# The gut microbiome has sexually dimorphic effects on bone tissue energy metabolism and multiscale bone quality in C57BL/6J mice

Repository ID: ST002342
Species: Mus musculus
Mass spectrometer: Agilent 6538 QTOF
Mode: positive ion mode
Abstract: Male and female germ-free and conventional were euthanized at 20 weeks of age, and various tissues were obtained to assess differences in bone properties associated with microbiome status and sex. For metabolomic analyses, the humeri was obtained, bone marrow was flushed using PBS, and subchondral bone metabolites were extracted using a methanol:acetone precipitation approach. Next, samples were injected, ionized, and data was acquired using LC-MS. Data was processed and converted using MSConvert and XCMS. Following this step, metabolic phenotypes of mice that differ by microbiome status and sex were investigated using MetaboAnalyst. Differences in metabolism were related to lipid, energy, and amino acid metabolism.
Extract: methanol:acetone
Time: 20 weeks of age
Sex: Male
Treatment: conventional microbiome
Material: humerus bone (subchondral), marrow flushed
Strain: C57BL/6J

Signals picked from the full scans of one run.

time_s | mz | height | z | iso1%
474 | 113.935 | 4.0e3 | - | -
474 | 714.394 | 3.2e3 | - | -
474 | 136.906 | 2.7e3 | - | -
476 | 483.927 | 6.0e3 | 3 | 61
476 | 223.030 | 4.4e3 | - | -
476 | 220.860 | 2.2e3 | - | -
477 | 143.995 | 4.8e3 | - | -
477 | 134.887 | 3.2e3 | - | -
478 | 141.953 | 5.7e3 | - | -
478 | 245.013 | 4.8e3 | - | -
478 | 102.923 | 4.3e3 | - | -
478 | 254.965 | 3.8e3 | - | -
478 | 220.875 | 2.1e3 | - | -
480 | 120.933 | 8.8e3 | - | -
480 | 162.916 | 3.0e3 | - | -
481 | 162.109 | 1.7e3 | - | -
484 | 214.115 | 4.8e3 | - | -
484 | 170.123 | 2.9e3 | - | -
484 | 186.100 | 2.5e3 | - | -
485 | 111.051 | 2.9e3 | - | -
485 | 736.406 | 2.7e3 | - | -
485 | 200.034 | 1.9e3 | - | -
488 | 646.326 | 3.3e3 | 2 | 88
488 | 205.905 | 2.0e3 | - | -
488 | 123.154 | 1.7e3 | - | -
489 | 665.296 | 5.0e3 | 2 | 70
489 | 186.105 | 3.2e3 | - | -
489 | 141.933 | 2.7e3 | - | -
489 | 140.915 | 1.8e3 | - | -
491 | 510.187 | 1.9e3 | - | -
491 | 130.998 | 1.5e3 | - | -
492 | 532.170 | 1.2e4 | 1 | 30
492 | 120.907 | 2.7e3 | - | -
492 | 574.124 | 2.6e3 | - | -
493 | 126.965 | 6.3e3 | - | -
493 | 124.160 | 2.1e3 | - | -
493 | 126.019 | 2.1e3 | - | -
493 | 111.965 | 1.8e3 | - | -
495 | 115.960 | 4.9e3 | - | -
495 | 217.103 | 4.1e3 | - | -
495 | 513.610 | 2.8e3 | - | -
496 | 102.053 | 2.6e3 | - | -
498 | 142.974 | 3.5e3 | - | -
498 | 220.880 | 2.4e3 | - | -
498 | 220.860 | 2.0e3 | - | -
499 | 236.851 | 2.1e3 | - | -
499 | 101.990 | 1.6e3 | - | -
500 | 226.152 | 2.4e3 | - | -
500 | 178.884 | 1.5e3 | - | -
502 | 100.928 | 3.4e3 | - | -
502 | 139.117 | 2.6e3 | - | -
502 | 128.956 | 2.2e3 | - | -
502 | 128.948 | 2.1e3 | - | -
502 | 124.198 | 1.4e3 | - | -
503 | 114.955 | 5.3e3 | - | -
503 | 246.857 | 1.9e3 | - | -
506 | 107.947 | 6.7e3 | - | -
506 | 153.064 | 5.2e3 | - | -
506 | 112.046 | 4.6e3 | - | -
506 | 193.928 | 3.4e3 | - | -
506 | 111.965 | 1.6e3 | - | -
506 | 129.098 | 1.5e3 | - | -
506 | 124.229 | 1.3e3 | - | -
507 | 527.951 | 4.2e3 | - | -
507 | 248.893 | 1.6e3 | - | -
508 | 115.956 | 4.7e3 | - | -
508 | 113.939 | 3.0e3 | - | -
508 | 140.915 | 1.7e3 | - | -
510 | 205.905 | 2.0e3 | - | -
511 | 102.053 | 2.1e3 | - | -
511 | 130.155 | 1.6e3 | - | -
513 | 108.957 | 5.7e3 | - | -
513 | 131.959 | 1.8e3 | - | -
514 | 175.915 | 3.7e3 | - | -
514 | 110.974 | 2.2e3 | - | -
515 | 143.991 | 3.3e3 | - | -
515 | 110.005 | 3.2e3 | - | -
515 | 193.923 | 2.8e3 | - | -
517 | 164.925 | 1.9e3 | - | -
518 | 102.088 | 7.2e3 | - | -
518 | 542.627 | 4.9e3 | 3 | 81
519 | 153.060 | 4.7e3 | - | -
519 | 124.163 | 2.4e3 | - | -
519 | 305.154 | 2.2e3 | - | -
519 | 116.973 | 1.5e3 | - | -
521 | 198.121 | 2.6e3 | - | -
521 | 205.905 | 2.0e3 | - | -
521 | 220.860 | 1.8e3 | - | -
522 | 244.072 | 2.5e3 | - | -
523 | 120.964 | 5.6e3 | - | -
523 | 152.055 | 2.8e3 | - | -
525 | 141.957 | 3.7e3 | - | -
525 | 129.098 | 1.7e3 | - | -
526 | 113.961 | 1.2e4 | - | -
526 | 127.028 | 1.8e3 | - | -
526 | 220.932 | 1.2e3 | - | -
528 | 557.299 | 3.9e3 | 3 | 107
528 | 116.970 | 2.2e3 | - | -
528 | 121.964 | 1.2e3 | - | -
529 | 115.960 | 4.3e3 | - | -
529 | 163.966 | 2.3e3 | - | -
530 | 124.253 | 1.2e3 | - | -
532 | 136.057 | 6.0e3 | - | -
532 | 111.943 | 5.5e3 | - | -
532 | 123.007 | 2.1e3 | - | -
532 | 116.947 | 1.5e3 | - | -
533 | 134.891 | 4.6e3 | - | -
533 | 139.100 | 3.1e3 | - | -
533 | 305.148 | 2.1e3 | - | -
533 | 159.965 | 1.5e3 | - | -
534 | 166.128 | 3.0e3 | - | -
534 | 139.117 | 2.3e3 | - | -
534 | 213.886 | 1.5e3 | - | -
534 | 295.188 | 1.2e3 | - | -
534 | 124.191 | 1.1e3 | - | -
536 | 120.968 | 4.7e3 | - | -
536 | 153.060 | 3.1e3 | - | -
537 | 112.954 | 7.6e3 | - | -
538 | 572.308 | 3.3e3 | - | -
538 | 231.905 | 3.0e3 | - | -
538 | 201.883 | 2.2e3 | - | -
538 | 140.915 | 2.1e3 | - | -
540 | 186.105 | 2.6e3 | - | -
540 | 220.860 | 1.7e3 | - | -
541 | 126.961 | 4.3e3 | - | -
541 | 220.880 | 1.9e3 | - | -
541 | 152.055 | 1.5e3 | - | -
541 | 220.100 | 1.5e3 | - | -
543 | 128.948 | 2.0e3 | - | -
543 | 120.907 | 1.6e3 | - | -
543 | 241.877 | 1.4e3 | - | -
544 | 204.889 | 2.2e3 | - | -
544 | 111.965 | 1.2e3 | - | -
545 | 115.956 | 4.1e3 | - | -
545 | 127.028 | 2.8e3 | - | -
545 | 124.160 | 2.1e3 | - | -
545 | 198.125 | 1.4e3 | - | -
545 | 124.183 | 1.2e3 | - | -
547 | 226.152 | 1.9e3 | - | -
547 | 248.893 | 1.6e3 | - | -
548 | 586.649 | 2.8e3 | - | -
549 | 130.155 | 1.5e3 | - | -
551 | 217.097 | 3.6e3 | - | -
551 | 116.102 | 1.5e3 | - | -
552 | 110.941 | 5.1e3 | - | -
553 | 111.513 | 8.3e3 | - | -
553 | 174.874 | 3.2e3 | - | -
553 | 186.100 | 2.6e3 | - | -
553 | 323.127 | 2.4e3 | - | -
555 | 124.998 | 1.1e4 | - | -
555 | 135.919 | 8.7e3 | - | -
555 | 296.062 | 8.2e3 | - | -
555 | 166.061 | 7.4e3 | - | -
555 | 342.058 | 5.6e3 | - | -
555 | 359.045 | 4.8e3 | - | -
555 | 128.960 | 4.7e3 | - | -
555 | 622.162 | 4.2e3 | - | -
555 | 348.072 | 2.2e3 | - | -
555 | 162.943 | 2.1e3 | - | -
555 | 312.021 | 2.1e3 | - | -
555 | 126.089 | 1.5e3 | - | -
555 | 285.276 | 1.5e3 | - | -
556 | 112.987 | 6.6e3 | - | -
557 | 601.329 | 2.8e3 | - | -
559 | 113.939 | 3.3e3 | - | -
559 | 186.105 | 2.6e3 | - | -
559 | 153.064 | 2.3e3 | - | -
560 | 112.046 | 2.3e3 | - | -
563 | 217.103 | 3.8e3 | - | -
563 | 172.856 | 2.3e3 | - | -
563 | 201.883 | 1.8e3 | - | -
564 | 152.901 | 3.9e3 | - | -
564 | 220.880 | 1.8e3 | - | -
564 | 213.881 | 1.6e3 | - | -
566 | 143.995 | 3.4e3 | - | -
566 | 116.947 | 1.7e3 | - | -
566 | 185.072 | 1.4e3 | - | -
566 | 191.072 | 1.4e3 | - | -
567 | 295.147 | 1.7e3 | - | -
567 | 120.907 | 1.4e3 | - | -
568 | 126.019 | 2.5e3 | - | -
568 | 206.050 | 2.1e3 | - | -
568 | 130.155 | 1.5e3 | - | -
568 | 220.860 | 1.4e3 | - | -
568 | 285.089 | 1.3e3 | - | -
568 | 163.966 | 1.3e3 | - | -
568 | 124.218 | 1.2e3 | - | -
570 | 158.946 | 1.7e3 | - | -
570 | 131.959 | 1.3e3 | - | -
571 | 305.148 | 2.2e3 | - | -
572 | 115.956 | 3.5e3 | - | -
572 | 148.093 | 1.7e3 | - | -
574 | 137.041 | 5.9e3 | - | -
575 | 136.069 | 2.2e3 | - | -
575 | 286.117 | 2.2e3 | - | -
575 | 130.998 | 1.9e3 | - | -
575 | 141.933 | 1.6e3 | - | -
577 | 630.675 | 2.2e3 | - | -
577 | 242.126 | 1.3e3 | - | -
577 | 200.852 | 1.2e3 | - | -
577 | 1221.973 | 1.1e3 | - | -
578 | 102.053 | 2.3e3 | - | -
578 | 213.886 | 1.6e3 | - | -
578 | 241.877 | 1.6e3 | - | -
579 | 204.884 | 2.1e3 | - | -
579 | 112.109 | 1.3e3 | - | -
581 | 227.111 | 1.4e3 | - | -
582 | 217.097 | 3.6e3 | - | -
582 | 193.923 | 2.4e3 | - | -
583 | 141.953 | 4.3e3 | - | -
583 | 231.900 | 2.4e3 | - | -
583 | 110.970 | 1.6e3 | - | -
585 | 102.940 | 2.1e3 | - | -
586 | 198.121 | 2.1e3 | - | -
586 | 124.160 | 1.7e3 | - | -
587 | 124.148 | 3.8e3 | - | -
587 | 305.148 | 1.8e3 | - | -
587 | 100.939 | 1.5e3 | - | -
587 | 124.295 | 8.7e2 | - | -
589 | 126.089 | 1.5e3 | - | -
589 | 206.050 | 1.4e3 | - | -
589 | 126.997 | 1.3e3 | - | -
589 | 112.987 | 1.1e3 | - | -
589 | 124.280 | 9.2e2 | - | -
590 | 172.856 | 1.4e3 | - | -
592 | 113.939 | 2.6e3 | - | -
592 | 126.023 | 1.4e3 | - | -
592 | 161.101 | 1.2e3 | - | -
592 | 112.976 | 1.2e3 | - | -
593 | 125.964 | 1.6e3 | - | -
593 | 241.877 | 1.5e3 | - | -
593 | 121.086 | 1.4e3 | - | -
593 | 295.188 | 1.2e3 | - | -
593 | 124.222 | 9.5e2 | - | -
594 | 124.152 | 4.1e3 | - | -
594 | 111.940 | 4.0e3 | - | -
594 | 101.990 | 1.5e3 | - | -
594 | 285.271 | 1.4e3 | - | -
596 | 124.998 | 2.1e3 | - | -
596 | 124.202 | 1.1e3 | - | -
597 | 113.935 | 2.4e3 | - | -
597 | 213.886 | 1.9e3 | - | -
597 | 110.956 | 1.6e3 | - | -
597 | 229.080 | 1.6e3 | - | -
597 | 212.100 | 1.1e3 | - | -
598 | 200.852 | 1.6e3 | - | -
601 | 170.074 | 1.9e3 | - | -
601 | 139.117 | 1.6e3 | - | -
601 | 116.069 | 1.5e3 | - | -
602 | 143.995 | 2.9e3 | - | -
602 | 111.073 | 1.3e3 | - | -
604 | 161.977 | 1.7e3 | - | -
604 | 141.933 | 1.6e3 | - | -
604 | 178.884 | 1.6e3 | - | -
604 | 124.253 | 1.0e3 | - | -
605 | 120.964 | 5.0e3 | - | -
607 | 305.154 | 1.7e3 | - | -
607 | 246.857 | 1.7e3 | - | -
607 | 175.118 | 1.6e3 | - | -
607 | 116.970 | 1.4e3 | - | -
607 | 220.860 | 1.2e3 | - | -
608 | 142.974 | 3.9e3 | - | -
608 | 217.097 | 3.3e3 | - | -
608 | 201.883 | 2.0e3 | - | -
609 | 128.960 | 2.1e3 | - | -
609 | 140.915 | 1.2e3 | - | -
611 | 186.105 | 1.8e3 | - | -
611 | 220.875 | 1.8e3 | - | -
611 | 158.959 | 1.7e3 | - | -
611 | 158.946 | 1.2e3 | - | -
612 | 134.891 | 3.3e3 | - | -
612 | 193.923 | 2.6e3 | - | -
612 | 110.974 | 2.5e3 | - | -
612 | 120.903 | 1.1e3 | - | -
612 | 114.088 | 1.0e3 | - | -
613 | 102.940 | 2.1e3 | - | -
615 | 140.919 | 1.7e3 | - | -
616 | 186.100 | 2.5e3 | - | -
616 | 128.948 | 2.4e3 | - | -
616 | 126.089 | 1.7e3 | - | -
617 | 111.965 | 1.2e3 | - | -
619 | 170.074 | 2.2e3 | - | -
619 | 236.851 | 1.9e3 | - | -
619 | 130.155 | 1.7e3 | - | -
619 | 124.198 | 9.2e2 | - | -
620 | 229.080 | 2.4e3 | - | -
620 | 305.148 | 2.2e3 | - | -
620 | 118.964 | 1.1e3 | - | -
622 | 141.933 | 1.9e3 | - | -
622 | 215.083 | 1.1e3 | - | -
623 | 172.861 | 1.4e3 | - | -
623 | 124.994 | 1.2e3 | - | -
623 | 124.233 | 9.6e2 | - | -
624 | 126.997 | 1.6e3 | - | -
624 | 301.134 | 1.4e3 | - | -
626 | 126.961 | 3.2e3 | - | -
627 | 111.943 | 3.4e3 | - | -
627 | 139.104 | 2.0e3 | - | -
627 | 213.886 | 1.8e3 | - | -
627 | 194.932 | 1.1e3 | - | -
630 | 114.088 | 1.1e3 | - | -
631 | 110.970 | 1.5e3 | - | -
632 | 124.307 | 7.6e2 | - | -
634 | 217.103 | 3.0e3 | - | -
634 | 143.991 | 2.9e3 | - | -
634 | 134.891 | 2.7e3 | - | -
634 | 256.902 | 1.1e3 | - | -
635 | 214.910 | 3.9e3 | - | -
635 | 193.928 | 2.2e3 | - | -
635 | 102.940 | 1.3e3 | - | -
636 | 214.136 | 3.3e3 | - | -
636 | 305.154 | 1.4e3 | - | -
638 | 115.956 | 3.6e3 | - | -
638 | 204.884 | 2.4e3 | - | -
638 | 110.974 | 2.0e3 | - | -
639 | 164.925 | 2.9e3 | - | -
639 | 178.884 | 1.0e3 | - | -
641 | 217.097 | 2.9e3 | - | -
641 | 140.915 | 2.1e3 | - | -
642 | 285.276 | 1.6e3 | - | -
642 | 112.109 | 1.2e3 | - | -
642 | 175.118 | 1.1e3 | - | -
643 | 205.905 | 2.4e3 | - | -
643 | 262.918 | 1.5e3 | - | -
645 | 141.957 | 2.5e3 | - | -
645 | 110.970 | 1.4e3 | - | -
646 | 200.852 | 1.3e3 | - | -
647 | 217.103 | 2.9e3 | - | -
647 | 112.046 | 1.2e3 | - | -
649 | 198.101 | 1.9e3 | - | -
649 | 139.104 | 1.7e3 | - | -
649 | 285.271 | 1.6e3 | - | -
649 | 178.884 | 1.1e3 | - | -
651 | 241.877 | 1.7e3 | - | -
651 | 158.959 | 1.2e3 | - | -
653 | 124.152 | 3.0e3 | - | -
653 | 231.905 | 2.6e3 | - | -
653 | 413.261 | 1.7e3 | - | -
653 | 128.948 | 1.7e3 | - | -
653 | 226.152 | 1.5e3 | - | -
653 | 268.040 | 1.4e3 | - | -
653 | 1221.973 | 1.2e3 | - | -
654 | 186.100 | 4.0e3 | - | -
654 | 134.887 | 2.3e3 | - | -
654 | 198.121 | 1.3e3 | - | -
656 | 184.084 | 2.2e3 | - | -
656 | 132.899 | 1.2e3 | - | -
657 | 161.977 | 2.0e3 | - | -
658 | 214.915 | 4.2e3 | - | -
658 | 126.957 | 2.6e3 | - | -
660 | 135.001 | 1.4e3 | - | -
660 | 1259.934 | 8.9e2 | - | -
661 | 110.970 | 1.7e3 | - | -
661 | 102.053 | 1.7e3 | - | -
662 | 262.918 | 1.1e3 | - | -
662 | 241.882 | 1.0e3 | - | -
664 | 205.900 | 2.1e3 | - | -
664 | 121.086 | 1.6e3 | - | -
665 | 116.069 | 1.8e3 | - | -
665 | 301.134 | 1.6e3 | - | -
665 | 113.935 | 1.5e3 | - | -
665 | 125.014 | 1.4e3 | - | -
665 | 268.040 | 1.3e3 | - | -
666 | 170.069 | 7.3e3 | - | -
666 | 126.023 | 4.4e3 | - | -
666 | 112.109 | 1.6e3 | - | -
666 | 295.188 | 1.3e3 | - | -
666 | 124.986 | 1.2e3 | - | -
666 | 1559.915 | 9.4e2 | - | -
666 | 124.175 | 8.0e2 | - | -
668 | 229.085 | 6.1e3 | - | -
668 | 127.028 | 3.1e3 | - | -
668 | 457.164 | 1.5e3 | - | -
668 | 479.142 | 1.4e3 | - | -
668 | 213.881 | 1.3e3 | - | -
669 | 141.953 | 2.7e3 | - | -
669 | 204.884 | 1.2e3 | - | -
671 | 115.960 | 2.5e3 | - | -
671 | 111.943 | 2.3e3 | - | -
671 | 126.124 | 1.2e3 | - | -
672 | 193.923 | 1.9e3 | - | -
672 | 241.877 | 1.5e3 | - | -
672 | 172.861 | 1.4e3 | - | -
672 | 116.947 | 8.8e2 | - | -
673 | 125.960 | 1.2e3 | - | -
673 | 116.928 | 1.2e3 | - | -
675 | 126.997 | 1.7e3 | - | -
675 | 100.939 | 1.5e3 | - | -
675 | 193.159 | 9.0e2 | - | -
676 | 134.891 | 2.0e3 | - | -
679 | 160.982 | 2.9e3 | - | -
680 | 170.074 | 1.3e3 | - | -
680 | 198.121 | 9.9e2 | - | -
680 | 1521.954 | 8.3e2 | - | -
680 | 124.245 | 6.9e2 | - | -
681 | 108.961 | 3.5e3 | - | -
681 | 172.856 | 1.2e3 | - | -
683 | 141.933 | 1.3e3 | - | -
683 | 130.084 | 1.2e3 | - | -
684 | 120.968 | 2.9e3 | - | -
